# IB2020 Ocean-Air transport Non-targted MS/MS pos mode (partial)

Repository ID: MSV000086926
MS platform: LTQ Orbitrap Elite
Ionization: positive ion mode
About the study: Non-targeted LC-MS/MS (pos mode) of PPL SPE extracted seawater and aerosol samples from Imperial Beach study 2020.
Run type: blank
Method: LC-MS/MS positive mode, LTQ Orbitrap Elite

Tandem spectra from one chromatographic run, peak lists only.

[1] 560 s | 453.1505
(221.0625) 12, (234.0709) 36, (235.0786) 36, (248.0862) 38, (249.0946) 13, (290.1330) 15, (313.0193) 13, (315.0360) 11, (341.0500) 12, (369.0819) 13, (425.1306) 49, (430.1357) 27, (448.1459) 100, (453.1518) 10

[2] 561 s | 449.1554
(365.0847) 3, (383.0970) 12, (403.1228) 24, (408.1263) 4, (421.1339) 100, (426.1391) 37, (444.1501) 33, (449.1556) 4

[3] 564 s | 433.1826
(57.9057) 12, (60.9258) 9, (67.0119) 11, (76.8789) 10, (83.0083) 10, (91.0077) 10, (95.1329) 9, (345.2726) 33, (350.3318) 11, (382.6637) 12, (405.1614) 100, (410.9965) 11, (415.2747) 60, (423.1704) 82

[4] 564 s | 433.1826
(81.9304) 10, (107.8860) 10, (201.1953) 11, (214.0888) 10, (319.1882) 15, (337.0593) 10, (345.2751) 50, (361.8257) 12, (371.2919) 18, (375.0791) 10, (405.1601) 100, (415.2771) 54, (415.3249) 12, (423.1710) 52

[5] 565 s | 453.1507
(220.0551) 45, (221.0631) 35, (234.0703) 69, (235.0790) 18, (290.1342) 15, (301.0201) 30, (313.0199) 48, (315.0364) 16, (355.0649) 29, (369.0829) 22, (425.1301) 100, (430.1347) 19, (443.1396) 14, (448.1461) 70

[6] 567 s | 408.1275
(283.1139) 4, (355.0654) 6, (363.0690) 3, (365.0825) 6, (367.0986) 10, (379.0873) 9, (381.0815) 14, (383.0968) 90, (385.1106) 11, (393.1024) 5, (401.1072) 13, (403.1229) 100, (406.1131) 11, (408.1287) 4

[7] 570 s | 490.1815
(84.9607) 6, (89.9763) 9, (137.0146) 6, (139.9974) 5, (141.9800) 6, (152.8816) 5, (153.0105) 6, (163.8951) 6, (280.9567) 9, (312.9464) 61, (395.8355) 5, (444.1269) 100, (467.1429) 16

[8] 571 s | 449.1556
(367.0998) 4, (383.0970) 16, (385.1109) 4, (403.1230) 38, (421.1339) 100, (426.1391) 16, (444.1506) 11

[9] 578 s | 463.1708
(299.0031) 3, (379.1024) 4, (395.0996) 3, (397.1121) 19, (399.1273) 4, (417.1386) 22, (422.1413) 11, (435.1492) 100, (440.1545) 74, (458.1651) 72, (463.1688) 15

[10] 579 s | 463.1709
(379.1023) 4, (397.1125) 13, (417.1385) 24, (422.1428) 8, (435.1495) 100, (440.1547) 62, (458.1654) 55, (463.1700) 11

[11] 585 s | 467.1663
(193.0314) 10, (234.0706) 11, (248.0867) 12, (249.0937) 9, (262.1013) 22, (263.1096) 20, (276.1170) 13, (304.1488) 11, (313.0201) 11, (364.1949) 13, (383.0979) 10, (439.1455) 36, (444.1499) 27, (462.1614) 100

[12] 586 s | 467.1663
(193.0315) 10, (248.0858) 10, (249.0942) 13, (262.1015) 27, (263.1098) 23, (276.1169) 15, (303.1388) 5, (304.1487) 11, (343.0660) 6, (364.1939) 14, (439.1459) 21, (444.1506) 30, (462.1615) 100, (467.1684) 10

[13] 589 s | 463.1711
(381.1148) 3, (397.1124) 10, (417.1385) 23, (422.1431) 8, (435.1497) 100, (436.1529) 3, (440.1547) 52, (458.1656) 46, (463.1714) 9

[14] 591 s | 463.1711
(397.1127) 12, (417.1386) 25, (422.1431) 4, (435.1497) 100, (436.1525) 4, (440.1549) 35, (458.1657) 28, (463.1738) 5

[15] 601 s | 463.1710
(381.1162) 6, (397.1125) 16, (399.1272) 10, (417.1388) 55, (435.1494) 100, (440.1544) 11, (458.1657) 7

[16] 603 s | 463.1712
(381.1148) 6, (397.1121) 17, (399.1270) 10, (417.1384) 57, (435.1489) 100, (440.1542) 11, (458.1653) 6

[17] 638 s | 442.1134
(50.8979) 34, (63.9079) 41, (68.9117) 39, (69.0044) 39, (101.0597) 68, (122.1173) 43, (129.0547) 100, (133.1246) 38, (142.8926) 40, (171.9233) 41, (216.7869) 44, (315.1568) 44, (389.9734) 41, (431.9969) 44

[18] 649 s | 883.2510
(58.0562) 77, (122.0849) 75, (143.9286) 83, (201.1603) 79, (206.1029) 79, (239.0885) 81, (317.0438) 100, (497.2438) 78, (759.4393) 82

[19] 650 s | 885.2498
(66.0758) 72, (84.0120) 71, (87.0213) 71, (129.8925) 100, (150.9015) 67, (249.9592) 69, (265.7296) 66, (353.1573) 66, (374.1282) 67, (435.8209) 70, (631.5058) 71, (723.6089) 70, (855.3658) 68

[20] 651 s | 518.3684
(87.0437) 6, (124.8521) 5, (152.1974) 6, (158.0151) 7, (159.0653) 21, (170.0992) 5, (199.8560) 6, (247.0966) 6, (325.7840) 6, (381.3020) 13, (418.1380) 6, (427.0054) 6, (488.8403) 6, (518.3744) 100

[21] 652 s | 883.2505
(70.0342) 73, (91.9279) 80, (125.9236) 90, (159.1255) 70, (176.1402) 73, (290.7935) 100, (326.3837) 82, (354.2179) 78, (366.0669) 71, (485.3087) 81, (537.3828) 78, (701.2770) 70, (814.0522) 91, (866.2678) 85

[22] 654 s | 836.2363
(91.0570) 38, (167.0550) 58, (225.0425) 28, (239.0944) 77, (240.0950) 41, (241.0915) 45, (299.0608) 77, (300.0615) 58, (301.0586) 89, (355.0695) 48, (356.0696) 46, (357.0669) 100, (358.0674) 38, (361.0252) 52

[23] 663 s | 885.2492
(97.1071) 57, (152.0027) 60, (159.8544) 63, (182.8346) 75, (188.8285) 65, (401.0705) 69, (406.0204) 66, (483.9812) 70, (645.2300) 68, (740.6909) 100

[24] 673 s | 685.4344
(670.4089) 1, (685.4341) 100

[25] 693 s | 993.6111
(201.1125) 4, (313.2371) 9, (401.2170) 3, (481.2767) 16, (482.2748) 6, (535.3239) 13, (536.3265) 5, (681.3813) 11, (682.3817) 5, (735.4193) 4, (736.4263) 2, (881.4761) 2, (882.4767) 2, (993.6096) 100

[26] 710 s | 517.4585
(459.4159) 43, (517.4579) 100

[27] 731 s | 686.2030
(91.0570) 53, (167.0552) 38, (225.0426) 34, (239.0948) 47, (240.0954) 14, (241.0915) 20, (299.0611) 27, (355.0686) 29, (356.0699) 17, (357.0667) 33, (359.0276) 100, (360.0281) 57, (361.0256) 99, (431.0877) 14

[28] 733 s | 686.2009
(91.0569) 50, (167.0548) 34, (225.0425) 26, (239.0941) 43, (240.0954) 12, (241.0908) 18, (299.0604) 28, (355.0689) 35, (356.0692) 14, (357.0669) 30, (359.0274) 87, (360.0277) 52, (361.0253) 100, (420.9920) 13

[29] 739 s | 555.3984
(263.1976) 6, (264.2013) 3, (313.1801) 34, (314.1834) 57, (315.1770) 100

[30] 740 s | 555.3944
(263.1980) 8, (313.1806) 32, (314.1838) 57, (315.1774) 100

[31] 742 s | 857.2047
(64.9263) 2, (84.9782) 2, (89.0901) 2, (103.0080) 2, (118.9545) 2, (146.1028) 2, (228.2550) 2, (275.7584) 2, (278.0432) 2, (364.7904) 2, (567.9821) 2, (612.4698) 2, (725.5080) 2, (857.2030) 100

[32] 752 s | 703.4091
(88.9902) 6, (138.0143) 7, (153.0523) 8, (182.8448) 8, (251.1817) 7, (264.8138) 7, (312.9160) 6, (333.6944) 6, (447.3066) 16, (469.1482) 6, (483.2249) 23, (551.5013) 13, (645.3605) 15, (671.3831) 100

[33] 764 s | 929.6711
(86.9360) 6, (119.1263) 6, (125.0246) 6, (167.1507) 6, (194.2271) 6, (252.7856) 7, (333.7362) 6, (345.2459) 6, (483.5060) 7, (506.2828) 7, (577.3707) 9, (655.2793) 6, (712.9623) 6, (929.6685) 100

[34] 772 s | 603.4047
(128.9614) 27, (161.0576) 9, (241.0865) 93, (259.0966) 4, (385.3070) 100

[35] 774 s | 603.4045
(128.9612) 26, (161.0565) 8, (241.0863) 96, (259.0981) 4, (385.3066) 100

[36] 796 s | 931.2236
(65.9355) 4, (92.8886) 5, (118.9619) 5, (136.9268) 5, (179.0467) 5, (390.4417) 5, (462.2113) 5, (470.7083) 5, (702.5665) 4, (758.5594) 5, (773.5755) 5, (794.4442) 5, (899.4799) 5, (931.2222) 100

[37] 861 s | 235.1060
(111.0533) 15, (113.9634) 2, (131.9740) 4, (151.0387) 49, (224.9272) 1, (229.9266) 2, (235.1057) 100

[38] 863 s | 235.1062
(111.0532) 18, (113.9629) 3, (131.9740) 4, (151.0387) 47, (224.9277) 2, (229.9263) 3, (235.1057) 100

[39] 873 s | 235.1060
(111.0534) 16, (113.9631) 2, (131.9739) 3, (151.0388) 43, (229.9258) 2, (235.1058) 100

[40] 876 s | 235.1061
(111.0533) 15, (113.9638) 2, (131.9733) 3, (151.0387) 47, (224.9272) 2, (229.9260) 2, (235.1057) 100

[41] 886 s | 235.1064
(111.0534) 17, (113.9635) 2, (131.9741) 2, (151.0388) 49, (229.9272) 3, (235.1059) 100

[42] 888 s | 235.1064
(111.0534) 16, (113.9634) 1, (131.9743) 2, (151.0388) 48, (229.9265) 2, (235.1058) 100

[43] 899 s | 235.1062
(111.0533) 16, (131.9740) 2, (151.0387) 47, (229.9265) 2, (235.1058) 100
